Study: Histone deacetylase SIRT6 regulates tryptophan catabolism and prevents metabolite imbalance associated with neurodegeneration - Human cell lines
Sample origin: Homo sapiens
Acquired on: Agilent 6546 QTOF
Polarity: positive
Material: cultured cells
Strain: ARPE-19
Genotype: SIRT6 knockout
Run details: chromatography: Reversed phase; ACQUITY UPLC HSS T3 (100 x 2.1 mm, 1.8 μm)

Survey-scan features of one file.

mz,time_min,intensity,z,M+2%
159.091,2.98,5.7e4,1,-
211.107,2.98,3.4e4,-,-
603.022,2.98,3.3e4,-,-
83.085,2.98,2.6e4,-,-
316.186,2.98,1.9e4,-,-
174.112,3.01,2.1e4,-,-
262.164,3.03,8.3e4,1,-
143.068,3.03,4.7e4,-,-
164.037,3.05,9.9e4,-,-
276.144,3.05,8.0e4,1,-
205.008,3.05,4.9e4,-,-
186.019,3.05,4.3e4,-,-
297.107,3.05,4.0e4,1,-
362.101,3.05,3.2e4,-,-
280.960,3.05,2.9e4,2,-
122.027,3.05,2.4e4,-,-
560.266,3.05,2.3e4,-,-
183.026,3.05,2.0e4,-,-
146.154,3.05,2.0e4,-,-
633.788,3.07,2.8e4,2,-
578.923,3.07,2.5e4,1,-
101.059,3.07,2.4e4,-,-
144.138,3.07,2.0e4,-,-
606.918,3.09,1.2e5,-,-
380.111,3.09,1.2e5,1,-
424.075,3.09,2.5e4,-,-
293.113,3.09,2.3e4,-,-
418.067,3.09,2.0e4,-,-
272.160,3.09,1.9e4,-,-
281.074,3.11,1.5e5,1,-
127.050,3.11,1.2e5,-,-
232.117,3.11,1.1e5,1,-
138.091,3.11,9.7e4,-,-
132.077,3.11,8.8e4,-,-
301.473,3.11,6.6e4,-,-
265.079,3.11,4.8e4,-,-
238.012,3.11,4.3e4,-,-
333.105,3.11,3.8e4,-,-
297.048,3.11,3.1e4,-,-
59.049,3.11,2.4e4,-,-
232.004,3.11,2.3e4,-,-
339.032,3.11,2.1e4,-,-
131.118,3.11,2.1e4,-,-
281.113,3.13,1.2e5,1,-
246.144,3.13,2.0e4,-,-
336.162,3.15,3.0e4,2,-
257.041,3.15,2.9e4,-,-
178.107,3.15,2.9e4,-,-
164.074,3.17,8.7e4,-,-
328.138,3.17,6.8e4,1,-
196.045,3.17,2.5e4,-,-
165.075,3.17,2.0e4,-,-
192.987,3.19,1.5e5,-,-
684.007,3.19,1.1e5,1,6
463.079,3.19,1.1e5,-,-
65.019,3.19,1.0e5,-,-
325.029,3.19,1.0e5,-,-
287.061,3.19,1.0e5,1,-
347.011,3.19,8.5e4,1,-
338.097,3.19,8.3e4,1,-
287.073,3.19,8.1e4,-,-
705.989,3.19,7.9e4,1,-
171.005,3.19,7.7e4,-,-
353.019,3.19,7.3e4,1,-
419.103,3.19,6.4e4,-,-
227.995,3.19,6.2e4,-,-
226.068,3.19,6.0e4,-,-
319.010,3.19,5.8e4,-,-
280.091,3.19,5.1e4,-,-
156.042,3.19,5.0e4,-,-
435.080,3.19,5.0e4,-,-
303.038,3.19,4.5e4,-,-
152.023,3.19,4.4e4,-,-
664.002,3.19,3.5e4,1,-
144.102,3.19,3.4e4,-,-
88.112,3.19,3.3e4,-,-
727.971,3.19,3.1e4,1,-
346.981,3.19,3.0e4,-,-
838.031,3.19,2.7e4,-,-
421.093,3.19,2.7e4,-,-
330.165,3.19,2.6e4,-,-
150.076,3.19,2.6e4,-,-
289.050,3.19,2.5e4,-,-
84.080,3.19,2.4e4,-,-
368.993,3.19,2.4e4,-,-
229.995,3.19,2.2e4,-,-
144.034,3.19,2.1e4,-,-
116.050,3.19,2.0e4,-,-
360.079,3.19,2.0e4,-,-
119.039,3.19,2.0e4,-,-
294.092,3.19,2.0e4,-,-
211.057,3.19,2.0e4,-,-
380.148,3.21,8.3e4,1,-
714.937,3.21,3.8e4,1,-
106.515,3.21,2.6e4,-,-
860.013,3.21,2.4e4,1,-
286.103,3.21,2.2e4,-,-
204.086,3.21,2.1e4,-,-
273.105,3.21,2.0e4,-,-
197.078,3.21,2.0e4,-,-
318.202,3.21,1.9e4,-,-
127.028,3.21,1.9e4,-,-
276.180,3.24,1.2e5,1,-
490.213,3.24,4.6e4,1,-
288.191,3.24,4.2e4,-,-
215.031,3.24,3.3e4,-,-
159.065,3.24,2.4e4,-,-
304.149,3.24,2.0e4,-,-
180.087,3.24,1.9e4,-,-
389.131,3.26,1.3e5,1,-
217.154,3.26,6.2e4,-,-
274.164,3.26,5.8e4,-,-
198.995,3.26,2.8e4,-,-
411.113,3.26,2.5e4,-,-
279.100,3.26,2.5e4,-,-
235.110,3.26,2.3e4,-,-
221.095,3.28,4.0e4,-,-
346.160,3.28,2.7e4,-,-
234.971,3.28,1.9e4,-,-
267.097,3.30,1.0e5,1,-
289.079,3.30,4.8e4,1,-
194.117,3.30,2.8e4,-,-
279.133,3.32,8.4e4,1,-
117.054,3.32,7.3e4,-,-
161.018,3.32,5.2e4,-,-
185.077,3.32,3.1e4,-,-
301.976,3.32,2.6e4,2,-
347.142,3.32,2.5e4,-,-
416.109,3.34,1.2e5,1,7
216.626,3.34,4.3e4,2,-
438.091,3.34,3.5e4,-,-
262.084,3.34,3.4e4,1,-
346.196,3.34,2.0e4,-,-
262.164,3.36,7.1e4,-,-
573.947,3.36,6.6e4,-,-
90.976,3.36,6.2e4,-,-
338.132,3.36,2.2e4,-,-
301.473,3.38,7.3e4,1,-
61.039,3.38,4.0e4,-,-
321.987,3.38,3.4e4,2,-
280.960,3.38,3.4e4,-,-
595.929,3.38,2.9e4,-,-
628.900,3.38,1.9e4,-,-
219.133,3.40,1.3e5,1,-
101.059,3.40,4.9e4,-,-
392.137,3.40,4.8e4,2,-
783.266,3.40,4.1e4,1,-
224.052,3.40,3.8e4,-,-
141.052,3.40,3.7e4,-,-
59.049,3.40,2.7e4,-,-
567.938,3.40,2.5e4,-,-
202.071,3.40,2.2e4,-,-
805.247,3.40,2.0e4,-,-
266.101,3.42,4.4e4,-,-
354.129,3.42,1.9e4,-,-
195.122,3.44,1.6e5,1,-
233.078,3.44,5.9e4,-,-
305.064,3.44,4.8e4,-,-
367.197,3.44,4.0e4,1,14
153.138,3.44,3.5e4,-,-
212.149,3.44,2.5e4,-,-
454.168,3.47,2.3e4,-,-
383.126,3.47,2.3e4,-,-
353.146,3.49,1.4e5,1,7
404.184,3.49,1.2e5,1,-
77.038,3.49,6.6e4,-,-
725.992,3.49,5.7e4,1,13
397.110,3.49,5.6e4,1,-
166.299,3.49,5.6e4,-,-
891.070,3.49,5.0e4,1,13
562.189,3.49,4.5e4,1,-
291.100,3.49,4.0e4,1,-
739.026,3.49,3.8e4,1,-
584.170,3.49,3.4e4,-,-
717.043,3.49,3.0e4,1,-
121.092,3.49,3.0e4,-,-
348.164,3.49,3.0e4,-,-
148.076,3.49,2.9e4,-,-
226.024,3.49,2.8e4,-,-
166.334,3.49,2.7e4,-,-
166.368,3.49,2.5e4,-,-
913.052,3.49,2.4e4,1,-
746.117,3.49,2.2e4,1,-
166.351,3.49,2.2e4,-,-
144.102,3.49,2.2e4,-,-
518.213,3.49,2.0e4,-,-
649.069,3.49,2.0e4,-,-
166.385,3.49,2.0e4,-,-
711.027,3.49,1.9e4,-,-
449.223,3.51,1.1e5,1,-
471.205,3.51,4.9e4,1,-
166.290,3.51,3.9e4,-,-
260.160,3.51,3.8e4,-,-
545.954,3.53,3.9e4,-,-
912.308,3.53,3.0e4,1,-
445.207,3.53,2.6e4,-,-
302.110,3.55,7.9e4,1,-
318.084,3.55,4.6e4,-,-
134.096,3.55,3.1e4,-,-
123.068,3.55,1.9e4,-,-
